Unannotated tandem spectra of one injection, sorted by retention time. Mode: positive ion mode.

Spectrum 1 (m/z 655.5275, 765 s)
655.5295:999 653.5093:42 617.5490:17 589.4867:15 309.2840:13 574.5344:12 619.5590:9 573.5209:9 618.5546:8 475.4192:7 519.0216:7 133.0382:7 205.1563:7 442.8852:6 179.1041:6 310.2912:6 572.5107:6 93.0688:6

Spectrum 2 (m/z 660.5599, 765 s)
657.5425:999 658.5468:475 660.5608:177 523.4686:22

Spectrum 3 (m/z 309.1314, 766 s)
309.1298:999 227.2078:169 307.2618:165 124.0927:144 80.9508:128 160.1193:112 149.0999:104 155.0409:104 264.8642:104 162.9758:96 270.2725:92 223.0909:88 253.1385:84 307.1501:68 213.1200:60

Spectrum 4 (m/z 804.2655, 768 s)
184.0716:999 804.2680:725 542.1365:259 184.0372:192 623.4974:173 624.5193:173 800.5637:173 355.0619:163 338.2728:159 425.2583:154 299.0493:149 747.4926:149 781.1503:149 199.0545:139 331.2642:135 797.0707:135 318.3268:130 223.1298:125

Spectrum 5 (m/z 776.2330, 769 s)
371.1023:999 355.0687:736 445.1199:390 299.0623:384 774.5451:370 372.1020:282 356.0674:281 503.1066:280 359.0274:276 223.0634:261 184.0696:255 285.0071:251 225.0442:240 429.0902:230 776.2312:217 297.0855:190 357.0695:178 430.0974:168

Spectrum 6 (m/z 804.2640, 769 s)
804.2632:999 184.0752:304 801.5723:284 146.9827:235 87.0444:166 635.4944:162 229.1383:157 794.1127:157 801.5179:152 394.7622:147 802.5986:147 359.0647:142 800.6577:142 562.5375:137 746.6694:137 757.5151:137 113.0610:132 802.0750:132

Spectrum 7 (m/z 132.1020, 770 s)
132.1036:999 86.0980:621 111.0237:328 106.0152:210 109.0202:125 100.0159:111 87.0496:93 121.9657:86

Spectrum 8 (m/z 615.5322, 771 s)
615.5317:999 613.5197:237 612.5903:61 613.5925:44 473.3994:38 612.5151:37 594.5735:33 571.5098:25 474.4057:17 567.4720:16 121.1075:15 282.2840:15 522.4305:15 611.8956:14 133.1044:14 285.2304:13 312.2692:13 576.5672:13

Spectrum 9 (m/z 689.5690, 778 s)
689.5662:999 687.5571:120 687.5026:116 686.5588:98 485.3840:44 686.4465:44 489.4247:40 184.0712:38 357.2810:38 499.4276:38 230.1659:35 686.3654:35 133.0966:34 652.9313:34 237.2419:32 374.2471:32 685.5510:30 204.0938:29

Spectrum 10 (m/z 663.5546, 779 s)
660.5642:999 663.5509:859 661.5611:322 661.5117:183 659.5551:160 523.4815:96 661.4661:60 406.4286:47 137.1320:46 217.1168:46 223.1445:41 502.3625:40 325.2132:34 334.1453:34 568.3723:34 622.9974:32 659.3365:30 621.9770:29

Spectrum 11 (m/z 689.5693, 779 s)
689.5659:999 687.5504:216 687.4973:102 686.5278:55 686.5719:51 686.6154:49 171.0044:41 265.1669:33 685.5984:33 687.4015:32 184.0703:31 548.4366:29 367.3752:28 526.1802:28 683.0027:28 214.0370:26 548.8331:26 360.8250:25

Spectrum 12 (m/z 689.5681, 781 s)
689.5717:999 687.5475:109 687.4945:61 686.5938:50 101.0715:42 686.4478:42 548.4439:36 215.0329:29 215.1469:29 635.5120:29 177.1747:24 687.4460:24 397.3411:24 687.6638:23 131.0033:22 441.4258:22 644.4899:22 547.4281:20

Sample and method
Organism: Mus musculus
Instrument: maXis
Preparation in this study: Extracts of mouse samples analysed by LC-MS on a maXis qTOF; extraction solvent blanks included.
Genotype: wild type
Model: MUP-uPA
Project: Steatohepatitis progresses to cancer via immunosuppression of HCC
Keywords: HCC, NAFLD, NASH
